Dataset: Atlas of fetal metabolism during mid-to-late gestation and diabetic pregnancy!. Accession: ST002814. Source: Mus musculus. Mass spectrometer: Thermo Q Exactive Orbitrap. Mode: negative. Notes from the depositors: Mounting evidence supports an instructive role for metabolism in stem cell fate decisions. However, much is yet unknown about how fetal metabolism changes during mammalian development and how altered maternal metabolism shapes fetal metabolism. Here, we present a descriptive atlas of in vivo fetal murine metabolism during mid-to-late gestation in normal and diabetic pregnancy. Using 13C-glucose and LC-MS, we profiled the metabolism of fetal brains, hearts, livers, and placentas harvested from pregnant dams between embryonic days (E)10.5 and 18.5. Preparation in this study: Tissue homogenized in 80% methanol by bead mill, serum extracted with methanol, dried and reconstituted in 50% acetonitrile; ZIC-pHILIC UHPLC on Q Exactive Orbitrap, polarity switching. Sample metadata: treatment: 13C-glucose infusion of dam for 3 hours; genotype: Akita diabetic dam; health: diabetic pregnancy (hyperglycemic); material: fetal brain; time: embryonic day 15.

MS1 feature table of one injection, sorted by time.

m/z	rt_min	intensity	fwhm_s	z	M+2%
100.0388	12.53	1.9e4	32	-	-
226.9531	12.53	1.6e4	73	-	-
80.2664	12.53	1.4e4	13	-	-
502.0120	12.58	1.5e5	26	1	-
342.0314	12.58	1.1e5	26	-	-
531.1486	12.58	1.0e5	29	1	-
182.9548	12.58	8.4e4	188	-	-
423.0381	12.58	6.4e4	26	-	-
665.0901	12.58	5.4e4	16	-	-
301.9983	12.58	5.0e4	19	-	-
321.1257	12.58	4.2e4	19	-	-
501.0157	12.58	4.2e4	23	-	-
319.9778	12.58	3.8e4	16	-	-
184.9881	12.58	3.8e4	57	-	-
362.0176	12.58	3.0e4	19	-	-
244.1657	12.58	2.8e4	26	-	-
874.1979	12.58	2.8e4	19	-	-
182.9806	12.58	2.4e4	71	-	-
379.9892	12.58	1.9e4	32	-	-
441.0232	12.58	1.9e4	26	-	-
127.0751	12.58	1.5e4	187	-	-
152.0703	12.58	1.5e4	139	-	-
359.0215	12.58	1.5e4	23	-	-
320.0057	12.63	1.1e5	23	-	-
182.9910	12.63	1.0e5	20	-	-
358.0081	12.63	7.8e4	29	-	-
440.0070	12.63	6.6e4	32	-	-
707.0763	12.63	6.6e4	29	-	-
306.1660	12.63	4.9e4	26	-	-
344.0477	12.63	4.2e4	29	-	-
380.0001	12.63	4.1e4	32	-	-
535.9944	12.63	3.0e4	26	-	-
446.0170	12.63	2.6e4	32	-	-
729.0562	12.63	2.4e4	26	-	-
159.5814	12.63	1.9e4	16	-	-
702.0648	12.63	1.7e4	20	-	-
364.0253	12.69	2.5e5	36	1	-
553.1316	12.69	4.7e4	32	-	-
364.0131	12.69	4.4e4	36	-	-
461.9877	12.69	4.0e4	23	-	-
185.0246	12.69	2.4e4	32	-	-
523.9931	12.69	2.2e4	29	-	-
557.9763	12.69	2.1e4	29	-	-
185.0806	12.69	1.6e4	253	-	-
407.9893	12.69	1.5e4	13	-	-
182.8980	12.75	1.2e5	71	-	-
183.0264	12.75	7.0e4	32	-	-
386.0072	12.75	5.8e4	23	-	-
184.8936	12.75	3.9e4	85	-	-
285.0372	12.75	2.2e4	13	-	-
365.0141	12.75	2.1e4	36	-	-
287.0382	12.75	1.5e4	17	-	-
195.9047	12.80	2.3e5	47	-	-
272.8827	12.80	2.3e5	30	-	-
192.9103	12.80	7.0e4	50	-	-
196.9022	12.80	6.3e4	40	-	-
273.8826	12.80	4.6e4	27	-	-
494.1726	12.80	4.1e4	17	-	-
516.1557	12.80	4.1e4	13	-	-
290.8932	12.80	3.6e4	23	-	-
350.8595	12.80	3.0e4	17	-	-
336.8976	12.80	2.9e4	142	-	-
313.1850	12.80	2.9e4	20	-	-
94.9545	12.80	2.9e4	81	-	-
538.1377	12.80	2.7e4	13	-	-
274.8802	12.80	2.0e4	27	-	-
240.8700	12.80	1.7e4	106	-	-
116.8939	12.80	1.7e4	20	-	-
115.9193	12.80	1.6e4	23	-	-
291.0546	12.80	1.5e4	20	-	-
319.0626	12.85	1.3e5	17	-	-
112.9359	12.85	4.2e4	17	-	-
94.9693	12.85	1.8e4	27	-	-
241.0591	12.85	1.8e4	110	-	-
241.0854	12.85	1.6e4	17	-	-
341.1908	12.91	5.2e4	17	-	-
315.0442	12.97	3.8e4	30	-	-
211.0592	12.97	3.4e4	30	-	-
170.1002	12.97	2.2e4	205	-	-
445.1916	12.97	1.8e4	14	-	-
337.0266	12.97	1.6e4	27	-	-
373.0650	12.97	1.4e4	17	-	-
369.1969	13.02	1.5e5	20	1	-
235.0780	13.02	1.2e5	30	-	-
347.2152	13.02	1.0e5	20	-	-
279.0681	13.02	8.1e4	30	-	-
293.0626	13.02	8.0e4	30	-	-
271.0808	13.02	6.5e4	27	-	-
178.0586	13.02	6.3e4	30	-	-
257.0861	13.02	5.7e4	30	-	-
229.0610	13.02	5.6e4	27	-	-
384.1914	13.02	5.3e4	30	1	-
213.0834	13.02	5.3e4	27	-	-
174.1007	13.02	5.1e4	30	-	-
154.0608	13.02	4.7e4	54	-	-
391.1789	13.02	4.7e4	20	-	-
253.0759	13.02	4.6e4	27	-	-
343.0625	13.02	3.7e4	54	-	-
185.0263	13.02	3.6e4	40	-	-
319.0481	13.02	2.8e4	30	-	-
156.0765	13.02	2.4e4	27	-	-
184.9515	13.02	2.2e4	104	-	-
521.3262	13.02	2.1e4	14	-	-
295.0418	13.02	2.1e4	30	-	-
485.0248	13.02	1.9e4	30	-	-
251.0935	13.02	1.7e4	27	-	-
475.1619	13.02	1.6e4	17	-	-
317.0235	13.02	1.5e4	27	-	-
467.1741	13.02	1.4e4	14	-	-
341.0423	13.02	1.4e4	30	-	-
94.9916	13.08	1.9e5	77	-	-
154.9460	13.08	1.7e5	167	-	-
232.9239	13.08	1.6e5	132	-	-
174.9536	13.08	9.2e4	213	-	-
301.0500	13.08	7.1e4	30	-	-
124.0060	13.08	4.1e4	156	-	-
295.0328	13.08	3.7e4	27	-	-
362.1470	13.08	3.1e4	33	-	-
95.0036	13.08	2.9e4	58	-	-
251.0522	13.08	1.9e4	24	-	-
335.0254	13.08	1.9e4	30	-	-
407.0479	13.08	1.5e4	27	-	-
234.9206	13.08	1.4e4	79	-	-
173.9563	13.14	1.4e5	209	1	-
184.9297	13.14	1.4e4	37	-	-
94.9693	13.19	2.2e4	40	-	-
173.0415	13.19	2.1e4	23	-	-
317.8732	13.19	2.0e4	27	-	-
233.9235	13.25	2.3e4	117	-	-
182.9372	13.31	8.6e4	54	-	-
184.8923	13.31	2.9e4	44	-	-
94.9916	13.36	2.1e5	17	-	-
183.0265	13.36	7.3e4	27	-	-
153.0656	13.36	1.6e4	31	-	-
172.8964	13.36	1.4e4	65	-	-
292.8909	13.36	1.4e4	132	-	-
449.1038	13.42	2.1e5	20	1	10
224.0480	13.42	4.6e4	20	-	-
94.9699	13.42	1.4e4	34	-	-
158.9427	13.48	4.8e4	313	-	-
118.9501	13.48	3.9e4	268	-	-
471.0859	13.48	3.5e4	20	-	-
155.9456	13.48	1.7e4	198	-	-
286.0126	13.48	1.5e4	188	-	-
220.9354	13.53	3.2e4	295	-	-
249.0939	13.53	2.2e4	27	-	-
196.9277	13.53	1.8e4	198	-	-
293.0838	13.53	1.6e4	24	-	-
209.1009	13.59	6.8e4	27	-	-
136.9608	13.59	2.4e4	229	-	-
320.8954	13.59	1.9e4	128	-	-
142.9618	13.59	1.5e4	306	-	-
298.9128	13.64	4.2e4	264	-	-
192.9184	13.76	1.9e4	265	-	-
182.9550	13.82	7.3e4	199	-	-
322.8473	13.82	1.9e4	24	-	-
240.8953	13.82	1.5e4	28	-	-
180.9511	13.82	1.4e4	181	-	-
260.8731	13.88	1.7e5	24	-	-
118.9409	13.88	1.0e5	28	-	-
282.8550	13.88	5.5e4	24	-	-
310.9015	13.88	2.8e4	114	-	-
378.8424	13.88	2.4e4	28	-	-
300.8529	13.88	1.9e4	21	-	-
276.8470	13.88	1.6e4	24	-	-
358.8494	13.93	1.7e4	28	-	-
411.0888	13.99	2.8e4	135	-	-
139.0057	13.99	2.0e4	268	-	-
152.9257	13.99	1.5e4	258	-	-
182.9353	14.05	9.1e4	21	-	-
136.9482	14.05	2.0e4	268	-	-
183.0286	14.11	1.1e5	53	-	-
182.9874	14.11	7.4e4	38	-	-
185.0270	14.11	3.5e4	70	-	-
95.0038	14.11	2.8e4	70	-	-
388.8909	14.11	1.8e4	251	-	-
158.9241	14.23	1.5e5	28	-	-
170.9957	14.23	1.3e5	289	-	-
340.8390	14.23	1.2e5	28	-	-
362.8213	14.23	4.1e4	28	-	-
407.9010	14.23	3.6e4	217	-	-
358.8371	14.23	2.8e4	49	-	-
184.9364	14.23	2.2e4	82	-	-
484.8784	14.23	2.1e4	99	-	-
380.8190	14.23	1.5e4	24	-	-
178.9142	14.29	3.3e4	24	-	-
208.9337	14.34	2.5e4	158	-	-
184.9363	14.34	1.6e4	32	-	-
182.9795	14.40	2.2e4	140	-	-
297.1523	14.40	1.7e4	261	-	-
250.0361	14.46	6.7e4	316	-	-
182.9961	14.46	2.3e4	78	-	-
182.9906	14.64	8.5e4	57	-	-
184.9867	14.64	3.0e4	21	-	-
184.8923	14.70	3.1e4	92	-	-
313.9303	14.70	1.6e4	186	-	-
198.9078	14.76	1.7e4	21	-	-
188.9535	14.76	1.4e4	265	-	-
182.9354	14.82	8.8e4	32	-	-
398.8233	14.82	7.6e4	25	-	-
182.9875	14.82	7.5e4	29	-	-
184.9320	14.82	2.9e4	32	-	-
209.8922	14.82	2.5e4	25	-	-
94.9688	14.82	2.1e4	32	-	-
420.8056	14.82	1.5e4	21	-	-
194.9390	14.93	2.9e4	285	-	-
268.0706	14.93	2.2e4	265	-	-
140.9642	14.99	1.0e5	310	-	-
158.9747	15.05	2.2e4	293	-	-
134.9596	15.17	4.4e4	326	-	-
141.9650	15.17	1.6e4	293	-	-
133.0169	15.17	1.6e4	452	-	-
430.8723	15.23	1.6e4	217	-	-
148.9606	15.47	2.0e4	258	-	-
372.8754	15.64	2.3e4	196	-	-
132.9829	15.64	1.8e4	244	-	-
406.9014	15.70	1.7e5	221	-	-
184.9516	15.70	2.3e4	165	-	-
182.9303	15.76	4.4e4	108	-	-
184.9883	15.76	2.7e4	49	-	-
182.9983	15.76	2.1e4	91	-	-
182.8992	15.82	9.3e4	42	-	-
235.9528	15.82	7.3e4	169	-	-
182.9380	15.82	6.4e4	42	-	-
330.9212	15.82	2.4e4	204	-	-
255.9181	15.82	2.0e4	200	-	-
392.8625	15.88	4.8e4	211	-	-
184.9341	15.88	2.9e4	35	-	-
183.0288	15.94	1.1e5	56	-	-
185.0263	15.94	3.6e4	42	-	-
95.0038	15.94	2.7e4	84	-	-
94.9689	15.94	2.3e4	73	-	-
182.9870	15.99	6.3e4	20	-	-
270.8925	15.99	1.7e4	154	-	-
212.9495	15.99	1.4e4	193	-	-
314.8853	16.05	1.1e5	235	-	-
206.0458	16.05	7.1e4	316	-	-
414.8442	16.11	3.9e4	214	-	-
315.8848	16.11	2.0e4	238	-	-
182.8967	16.23	1.0e5	24	-	-
184.8935	16.23	3.5e4	59	-	-
94.9546	16.23	2.5e4	21	-	-
408.9002	16.28	2.0e4	200	-	-
234.9317	16.28	1.6e4	276	-	-
182.9898	16.34	8.1e4	77	-	-
332.8956	16.40	5.1e4	203	-	-
232.9362	16.40	1.5e4	193	-	-
328.9243	16.46	2.4e5	221	1	-
280.9044	16.46	1.9e4	283	-	-
182.8972	16.57	1.0e5	28	-	-
292.9157	16.57	1.5e4	154	-	-
182.9561	16.63	6.8e4	24	-	-
118.0076	16.63	1.7e4	230	-	-
251.9465	16.68	2.9e4	213	-	-
182.9558	16.74	7.7e4	196	-	-
184.9521	16.74	2.3e4	137	-	-
198.9485	16.74	1.6e4	196	-	-
388.8533	16.74	1.6e4	154	-	-
272.9161	16.74	1.5e4	151	-	-
252.9435	16.80	2.3e4	203	-	-
254.9306	16.80	1.7e4	136	-	-
75.0073	16.98	2.4e5	21	1	-
172.9691	16.98	2.3e5	238	-	-
152.9823	16.98	1.8e4	172	-	-
156.9418	17.04	1.3e5	341	-	-
183.0297	17.04	9.9e4	32	-	-
154.9584	17.04	5.4e4	238	-	-
276.9258	17.04	1.6e4	175	-	-
154.9709	17.09	2.5e4	178	-	-
182.9986	17.09	2.2e4	35	-	-
184.9522	17.09	2.0e4	115	-	-
254.9185	17.15	1.6e5	235	-	-
156.9070	17.15	4.4e4	48	-	-
232.9488	17.15	1.6e4	150	-	-
122.9662	17.21	2.6e5	258	-	-
105.9345	17.21	2.5e4	21	-	-
123.9451	17.21	2.4e4	28	-	-
114.9502	17.21	2.1e4	300	-	-
189.9575	17.21	1.6e4	290	-	-
182.9876	17.27	7.8e4	25	-	-
354.8778	17.27	7.0e4	217	-	-
176.9409	17.27	2.7e4	300	-	-
184.9315	17.27	2.5e4	52	-	-
94.9687	17.27	1.9e4	66	-	-
182.9352	17.33	8.5e4	48	-	-
336.8673	17.33	3.8e4	214	-	-
184.8938	17.33	3.4e4	52	-	-
94.9548	17.33	2.4e4	52	-	-
520.8082	17.33	1.8e4	146	-	-
158.9075	17.33	1.5e4	48	-	-
222.9142	17.39	9.6e4	286	-	-
194.9513	17.44	1.2e5	196	-	-
180.9570	17.44	9.8e4	293	-	-
183.0267	17.44	7.5e4	27	-	-
436.8256	17.44	1.7e4	238	-	-
300.9033	17.50	1.4e4	228	-	-
376.8597	17.56	5.1e4	118	1	-
290.0287	17.56	3.2e4	303	-	-
224.9148	17.61	3.8e4	66	-	-
276.9007	17.61	2.7e4	104	-	-
184.9346	17.61	2.3e4	45	-	-
94.9698	17.61	1.6e4	41	-	-
234.9440	17.67	4.6e4	66	-	-
272.0182	17.67	2.2e4	307	-	-
260.9229	17.67	2.1e4	69	-	-
183.0283	17.73	9.2e4	38	-	-
294.9109	17.73	4.7e4	122	-	-
185.0267	17.73	3.0e4	38	-	-
460.8421	17.73	2.5e4	45	-	-
316.8924	17.73	2.3e4	49	-	-
320.8903	17.73	1.7e4	101	-	-
176.9348	17.73	1.7e4	189	-	-
306.8966	17.79	3.0e4	56	-	-
146.9646	17.79	2.7e4	28	-	-
95.0036	17.79	2.3e4	66	-	-
246.9292	17.85	9.7e4	73	1	17
312.9011	17.85	5.1e4	48	-	-
312.0105	17.85	5.1e4	69	-	-
182.9383	17.85	4.9e4	24	-	-
262.9073	17.85	3.8e4	66	-	-
482.8250	17.85	2.5e4	45	-	-
342.8722	17.85	2.4e4	52	-	-
323.8735	17.85	2.4e4	21	-	-
288.8861	17.85	2.3e4	62	-	-
442.8305	17.85	1.8e4	45	-	-
206.9365	17.85	1.7e4	286	-	-
182.9901	17.91	7.8e4	51	-	-
328.8781	17.91	5.9e4	48	-	-
377.9821	17.91	4.1e4	48	-	-
300.9160	17.91	3.4e4	45	-	-
368.8676	17.91	3.2e4	21	-	-
264.9078	17.91	3.0e4	48	-	-
426.8542	17.91	2.6e4	41	-	-
330.8799	17.91	1.7e4	24	-	-
382.8642	17.91	1.5e4	38	-	-
266.9286	17.96	8.7e4	59	-	-
182.9561	17.96	7.3e4	89	-	-
394.8492	17.96	4.8e4	35	-	-
388.8640	17.96	4.3e4	14	-	-
250.9198	17.96	4.3e4	24	-	-
434.8414	17.96	3.3e4	21	-	-
448.8359	17.96	3.3e4	18	-	-
421.8490	17.96	3.1e4	10	-	-
352.8932	17.96	2.9e4	45	-	-
184.9869	17.96	2.7e4	72	-	-
378.8726	17.96	2.6e4	28	-	-
370.8715	17.96	2.5e4	28	-	-
474.8311	17.96	2.4e4	14	-	-
500.8120	17.96	2.3e4	14	-	-
335.8817	17.96	2.2e4	18	-	-
283.9057	17.96	2.1e4	17	-	-
258.9086	17.96	2.0e4	21	-	-
417.9744	17.96	1.7e4	35	-	-
304.9008	17.96	1.4e4	14	-	-
372.8923	18.02	7.4e4	31	-	-
303.9016	18.02	6.6e4	24	-	-
336.8877	18.02	6.4e4	17	-	-
344.8762	18.02	6.2e4	24	-	-
332.9001	18.02	6.1e4	34	-	-
291.8945	18.02	6.1e4	21	-	-
438.8640	18.02	6.0e4	31	-	-
397.8583	18.02	5.8e4	27	-	-
389.8693	18.02	5.2e4	20	-	-
311.8904	18.02	4.6e4	21	-	-
306.9210	18.02	4.1e4	38	-	-
417.8567	18.02	3.7e4	34	-	-
338.8840	18.02	3.6e4	14	-	-
418.8654	18.02	3.4e4	24	-	-
371.8695	18.02	3.3e4	17	-	-
101.9794	18.02	3.1e4	55	-	-
100.9717	18.02	3.0e4	41	-	-
330.8960	18.02	2.9e4	17	-	-
477.8334	18.02	2.8e4	14	-	-
391.8667	18.02	2.8e4	14	-	-
292.9084	18.02	2.7e4	42	-	-
318.8873	18.02	2.7e4	17	-	-
239.9287	18.02	2.7e4	17	-	-
424.8516	18.02	2.6e4	17	-	-
363.8814	18.02	2.2e4	17	-	-
436.8431	18.02	2.1e4	24	-	-
373.8842	18.08	6.8e4	24	-	-
356.8841	18.08	6.0e4	27	-	-
364.8718	18.08	5.7e4	20	-	-
450.8408	18.08	5.5e4	20	-	-
409.8661	18.08	5.4e4	24	-	-
366.8845	18.08	4.9e4	34	-	-
495.8337	18.08	4.6e4	24	-	-
462.8481	18.08	4.4e4	31	-	-
333.8977	18.08	4.4e4	21	-	-
442.8514	18.08	4.3e4	21	-	-
548.8149	18.08	3.8e4	24	-	-
503.8225	18.08	3.6e4	31	-	-
523.8180	18.08	3.5e4	31	-	-
556.8041	18.08	3.5e4	27	-	-
384.8748	18.08	3.5e4	27	-	-
478.8563	18.08	3.3e4	31	-	-
472.8481	18.08	2.7e4	24	-	-
432.8567	18.08	2.5e4	31	-	-
406.8692	18.08	2.5e4	42	-	-
320.9022	18.08	2.5e4	20	-	-
